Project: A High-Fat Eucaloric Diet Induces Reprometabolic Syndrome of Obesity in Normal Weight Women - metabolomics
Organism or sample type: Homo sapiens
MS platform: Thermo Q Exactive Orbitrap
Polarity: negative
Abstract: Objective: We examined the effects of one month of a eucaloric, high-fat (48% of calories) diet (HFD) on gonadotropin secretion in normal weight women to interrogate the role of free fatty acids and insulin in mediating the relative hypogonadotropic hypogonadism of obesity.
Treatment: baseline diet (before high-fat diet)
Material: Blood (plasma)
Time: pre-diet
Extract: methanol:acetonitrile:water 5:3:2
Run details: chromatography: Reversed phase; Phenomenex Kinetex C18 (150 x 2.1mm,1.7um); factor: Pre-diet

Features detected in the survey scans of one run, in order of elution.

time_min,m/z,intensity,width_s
0.59,264.998,1.0e5,1
0.59,189.988,1.0e5,2
0.59,139.001,9.5e4,2
0.59,176.981,9.5e4,3
0.59,710.980,9.0e4,1
0.59,443.921,8.7e4,3
0.59,152.936,8.4e4,2
0.59,441.925,7.1e4,3
0.59,118.040,6.8e4,2
0.59,138.066,6.4e4,2
0.59,693.004,6.2e4,1
0.59,120.055,6.2e4,3
0.59,84.019,5.8e4,2
0.59,97.003,5.4e4,5
0.59,65.997,4.4e4,6
0.60,150.889,3.6e5,2
0.60,135.970,3.6e5,2
0.60,136.051,3.5e5,8
0.60,73.028,2.9e5,4
0.60,260.024,2.7e5,1
0.60,254.990,2.4e5,1
0.60,146.982,2.2e5,2
0.60,234.976,2.0e5,2
0.60,187.009,2.0e5,2
0.60,165.004,2.0e5,1
0.60,198.028,1.7e5,2
0.60,118.898,1.3e5,3
0.60,220.028,1.2e5,1
0.60,121.039,1.2e5,5
0.60,235.974,1.2e5,2
0.60,73.969,9.5e4,2
0.60,144.066,9.2e4,1
0.60,142.050,8.9e4,3
0.60,213.879,8.3e4,2
0.60,343.047,8.0e4,2
0.60,138.889,7.5e4,3
0.60,236.971,6.7e4,2
0.60,159.014,5.9e4,2
0.60,127.039,5.8e4,8
0.60,267.967,5.7e4,2
0.60,220.960,5.3e4,1
0.60,126.055,3.9e4,2
0.60,181.050,2.7e5,1
0.60,112.984,2.0e5,2
0.60,187.097,1.8e5,1
0.60,152.886,1.1e5,2
0.60,124.039,1.0e5,1
0.60,181.036,7.5e4,2
0.60,126.018,4.8e4,7
0.60,318.016,3.8e4,8
0.60,158.081,3.3e4,2
0.60,273.050,3.2e4,1
0.60,140.034,3.2e4,1
0.60,292.011,3.1e4,2
0.61,346.011,2.7e5,8
0.61,100.998,2.1e5,2
0.61,383.967,1.8e5,3
0.61,159.893,1.5e5,51
0.61,144.011,1.5e5,1
0.61,323.964,1.5e5,2
0.61,160.892,1.4e5,51
0.61,331.995,9.6e4,9
0.61,383.987,9.6e4,1
0.61,99.006,9.0e4,5
0.61,74.960,8.7e4,2
0.61,105.959,7.8e4,1
0.61,161.893,7.2e4,30
0.61,630.992,7.0e4,1
0.61,84.989,6.4e4,2
0.61,156.066,5.7e4,3
0.61,152.938,5.4e4,1
0.61,154.011,5.3e4,2
0.61,173.957,4.6e4,2
0.61,287.994,4.2e4,7
0.61,76.957,3.3e4,1
0.61,122.023,3.3e4,8
0.61,462.069,2.7e4,1
0.61,194.905,2.6e5,2
0.61,100.984,1.0e5,1
0.61,244.998,7.4e4,2
0.61,154.946,5.9e4,1
0.61,84.950,4.9e4,2
0.61,195.905,4.3e4,1
0.61,276.987,2.7e4,4
0.62,121.028,3.1e5,5
0.63,188.002,1.1e5,1
0.63,411.004,7.3e4,1
0.63,274.141,3.6e4,2
0.63,230.992,3.5e4,3
0.63,258.987,2.7e4,2
0.63,203.020,2.3e5,2
0.63,243.039,1.6e5,1
0.63,205.017,6.3e4,3
0.63,292.059,6.0e4,1
0.63,79.956,5.2e4,2
0.63,418.044,4.0e4,2
0.63,144.029,3.6e4,5
0.63,173.008,3.0e4,3
0.63,214.048,2.5e4,1
0.64,313.113,2.4e5,2
0.64,304.071,2.2e5,2
0.64,146.058,1.7e5,2
0.64,120.011,1.3e5,3
0.64,213.049,8.4e4,3
0.64,265.021,5.9e4,2
0.64,287.086,3.4e4,1
0.64,311.110,3.9e5,2
0.64,254.088,3.4e5,2
0.64,269.088,3.2e5,2
0.64,175.024,2.9e5,2
0.64,167.043,2.6e5,3
0.64,130.050,2.5e5,2
0.64,323.110,2.5e5,2
0.64,213.017,2.3e5,2
0.64,193.035,2.0e5,2
0.64,299.098,1.5e5,2
0.64,237.061,1.4e5,2
0.64,247.023,1.3e5,2
0.64,141.018,1.2e5,2
0.64,310.115,1.1e5,1
0.64,218.067,8.9e4,2
0.64,434.107,8.5e4,2
0.64,347.108,8.4e4,3
0.64,147.029,8.1e4,2
0.64,300.076,8.1e4,2
0.64,159.077,7.8e4,2
0.64,254.044,7.2e4,2
0.64,271.068,6.2e4,2
0.64,99.044,5.8e4,4
0.64,344.075,5.3e4,2
0.64,296.099,4.8e4,2
0.64,424.032,4.8e4,1
0.64,255.072,4.6e4,2
0.64,461.086,4.6e4,2
0.64,275.018,4.0e4,2
0.64,107.034,3.5e4,4
0.64,180.033,3.1e4,1
0.65,159.029,4.0e5,2
0.65,117.018,3.6e5,2
0.65,95.012,3.3e5,2
0.65,125.023,2.7e5,2
0.65,304.000,1.9e5,8
0.65,307.115,1.7e5,2
0.65,151.060,1.7e5,2
0.65,357.104,1.5e5,2
0.65,144.065,1.4e5,3
0.65,99.007,1.4e5,2
0.65,222.062,1.3e5,2
0.65,226.057,1.1e5,2
0.65,261.059,8.5e4,4
0.65,157.036,7.8e4,1
0.65,97.028,7.6e4,2
0.65,279.981,6.1e4,4
0.65,321.081,5.9e4,4
0.65,249.020,4.9e4,2
0.65,168.066,4.6e4,2
0.65,296.992,4.4e4,2
0.65,464.058,3.8e4,2
0.65,207.051,3.4e4,2
0.65,186.038,2.7e4,3
0.66,102.055,1.7e5,2
0.66,355.137,5.2e4,2
0.66,341.109,5.1e4,2
0.66,139.000,3.2e4,4
0.66,367.106,3.6e5,2
0.66,206.103,2.7e5,2
0.66,340.162,1.7e5,1
0.66,306.167,1.1e5,1
0.66,196.074,1.0e5,2
0.66,381.102,1.0e5,4
0.66,201.038,9.8e4,4
0.66,188.103,9.8e4,1
0.66,366.109,8.3e4,2
0.66,176.092,8.2e4,2
0.66,242.052,4.5e4,2
0.66,132.065,3.7e4,4
0.66,247.044,3.2e4,2
0.66,162.076,3.1e4,2
0.66,141.055,2.0e4,5
0.67,151.039,1.6e5,2
0.67,199.037,1.5e5,1
0.67,222.098,7.4e4,2
0.67,142.050,6.3e4,4
0.67,227.104,4.5e4,2
0.67,261.979,4.1e4,4
0.67,151.025,1.7e5,1
0.67,91.054,4.4e4,2
0.67,185.154,1.9e4,7
0.68,310.151,2.0e5,2
0.68,157.086,2.0e5,1
0.68,279.039,1.9e5,2
0.68,159.102,1.7e5,1
0.68,171.102,1.7e5,2
0.68,245.078,1.6e5,1
0.68,137.023,1.5e5,1
0.68,143.070,1.5e5,2
0.68,241.999,1.0e5,8
0.68,403.069,8.8e4,1
0.68,142.086,8.4e4,1
0.68,212.059,7.8e4,1
0.68,303.084,7.5e4,1
0.68,93.033,7.2e4,1
0.68,140.009,7.0e4,2
0.68,467.063,5.5e4,2
0.68,169.086,4.6e4,2
0.68,155.070,4.5e4,3
0.68,101.932,3.9e4,2
0.68,171.946,3.9e4,4
0.68,164.038,3.9e4,5
0.68,141.091,3.8e4,2
0.68,131.943,3.8e4,4
0.68,129.066,3.2e4,8
0.68,169.017,2.9e4,4
0.68,81.044,2.6e4,7
0.68,185.042,2.4e4,3
0.68,130.943,3.7e5,3
0.68,100.932,3.0e5,4
0.68,120.055,6.6e4,7
0.68,149.060,3.8e4,2
0.68,546.040,3.4e4,3
0.68,441.059,3.3e4,3
0.68,134.046,3.0e4,3
0.68,144.915,2.8e4,5
0.68,245.028,2.6e4,2
0.68,463.094,2.6e4,2
0.69,381.978,2.1e5,10
0.69,285.003,1.1e5,8
0.69,142.995,5.7e4,4
0.69,488.035,5.2e4,5
0.69,237.015,4.2e4,5
0.69,205.052,3.4e4,3
0.69,176.993,3.1e4,3
0.69,347.014,2.4e4,5
0.69,417.085,1.9e4,3
0.69,344.017,1.8e4,5
0.70,143.915,2.4e5,5
0.70,283.994,2.2e5,8
0.70,321.966,1.5e5,4
0.70,153.016,1.4e5,5
0.70,329.031,1.3e5,6
0.70,150.889,1.2e5,9
0.70,132.899,1.1e5,26
0.70,137.891,8.3e4,26
0.70,171.047,6.5e4,3
0.70,283.030,6.3e4,3
0.70,403.926,6.2e4,7
0.70,158.892,6.0e4,51
0.70,121.030,5.8e4,4
0.70,161.099,5.1e4,4
0.70,151.050,5.1e4,6
0.70,105.044,5.0e4,8
0.70,118.898,4.9e4,5
0.70,141.003,4.6e4,5
0.70,323.963,4.1e4,3
0.70,154.927,3.8e4,6
0.70,111.007,3.6e4,4
0.70,128.971,3.6e4,3
0.70,152.886,3.6e4,3
0.70,178.972,3.4e4,5
0.70,159.938,3.3e4,3
0.70,138.986,3.3e4,4
0.70,125.071,3.2e4,5
0.70,133.040,3.1e4,4
0.70,255.233,3.1e4,6
0.70,118.968,3.0e4,3
0.70,138.889,2.3e4,3
0.70,132.945,2.2e4,4
0.70,342.998,2.1e4,7
0.70,630.991,2.0e4,3
0.70,160.935,1.1e5,4
0.70,197.054,5.6e4,9
0.70,212.020,4.1e4,5
0.70,361.959,1.9e4,3
0.70,108.055,1.8e4,12
0.70,215.009,1.7e4,23
0.71,92.927,4.7e4,6
0.72,198.954,3.0e4,5
0.72,170.079,2.5e4,4
0.72,109.994,2.3e4,5
0.72,88.976,2.0e4,3
0.72,443.920,1.6e4,14
0.72,85.039,2.1e5,9
0.72,176.043,1.1e5,8
0.72,148.988,6.6e4,5
0.72,325.982,4.2e4,5
0.72,196.894,3.6e4,16
0.72,187.010,3.5e4,10
0.72,134.959,2.7e4,7
0.72,383.987,2.7e4,3
0.72,403.959,2.6e4,5
0.72,316.890,2.5e4,7
0.72,118.950,2.5e4,7
0.72,94.040,1.7e4,3
0.72,142.061,1.7e4,34
0.72,110.992,1.6e4,3
0.72,193.963,1.6e4,7
0.72,166.957,1.5e4,6
0.73,186.973,4.7e4,6
0.74,74.960,4.1e4,8
0.74,118.941,3.1e4,45
0.74,182.988,1.3e4,6
0.75,160.061,6.2e4,8
0.75,187.072,1.7e4,18
0.75,77.968,1.4e4,42
0.75,176.056,1.3e4,6
0.75,180.077,1.3e4,5
0.75,176.883,1.3e4,24
0.76,96.976,1.4e5,7
0.76,132.953,1.8e4,20
0.77,195.905,2.0e5,41
0.77,133.922,2.8e4,13
0.77,214.859,2.4e4,22
0.77,152.970,2.2e4,11
0.77,126.904,1.4e4,3
0.77,293.980,1.2e4,5
0.78,192.911,7.0e4,22
0.78,210.921,2.5e4,42
0.78,200.858,2.4e4,18
0.78,236.992,2.2e4,17
0.78,176.894,1.3e4,8
0.79,196.902,4.1e4,41
0.79,96.976,1.1e5,5
0.80,168.077,3.3e5,15
0.80,132.922,2.2e5,16
0.80,210.900,1.9e4,6
0.80,127.977,1.7e4,19
0.80,180.965,1.5e4,16
0.80,218.852,1.4e4,27
0.80,130.928,1.3e4,5
0.82,170.079,2.4e4,6
0.82,130.081,1.6e4,7
0.86,196.885,3.4e4,41
0.86,226.075,3.4e4,8
0.86,167.045,1.5e4,3
0.87,216.853,2.1e5,35
0.87,174.946,1.2e5,24
0.87,294.831,7.9e4,19
0.87,174.886,3.8e4,24
0.87,237.871,3.3e4,44
0.87,168.910,3.1e4,22
0.87,222.976,3.0e4,21
0.87,169.080,2.8e4,12
0.87,154.935,2.2e4,44
0.87,461.965,1.9e4,23
0.87,208.070,1.8e4,9
0.87,196.905,1.8e4,15
0.87,130.093,1.5e4,7
0.87,196.910,1.4e4,15
0.87,236.887,1.4e4,16
0.87,187.874,1.3e4,11
0.88,236.870,2.1e4,44
0.88,164.956,1.3e4,21
0.91,230.916,1.6e4,40
0.91,131.035,1.5e4,8
0.91,212.002,1.9e5,8
0.91,240.871,5.0e4,45
0.91,221.958,3.5e4,42
0.91,239.871,2.0e4,39
0.91,161.011,1.8e4,29
0.91,100.925,1.5e4,41
0.92,217.854,4.9e4,23
0.92,174.055,3.5e4,8
0.92,208.961,2.1e4,21
0.92,172.993,1.8e4,22
0.92,118.003,1.5e4,7
0.92,130.065,1.2e4,4
0.93,124.014,4.1e4,35
0.94,214.939,2.1e4,21
0.95,171.040,2.2e4,40
0.95,124.998,1.3e4,14
0.98,130.956,3.7e4,39
0.98,202.051,1.5e4,4
0.98,134.888,1.2e4,14
0.98,153.018,4.6e4,5
0.98,238.870,3.6e4,44
0.98,176.949,1.8e4,31
0.98,116.938,1.4e4,13
0.98,125.928,1.3e4,6
1.00,153.030,3.4e4,45
1.02,247.886,1.4e4,32
1.02,111.044,1.3e4,10
1.03,207.942,1.4e4,35
1.03,222.955,1.7e4,31
1.03,168.989,1.4e4,3
1.03,202.987,1.3e4,13
1.04,138.030,7.5e4,44
1.04,117.066,7.4e4,39
1.04,203.001,4.8e4,5
1.04,145.051,3.3e4,28
1.04,94.976,2.9e4,19
1.04,109.003,2.7e4,44
1.04,139.014,2.7e4,43
1.04,83.021,2.5e4,31
1.04,131.035,2.2e4,7
1.04,92.032,1.9e4,30
1.04,147.067,1.8e4,22
1.04,153.041,1.5e4,15
1.04,340.796,1.5e4,3
1.04,180.077,1.5e4,11
1.04,177.077,1.5e4,29
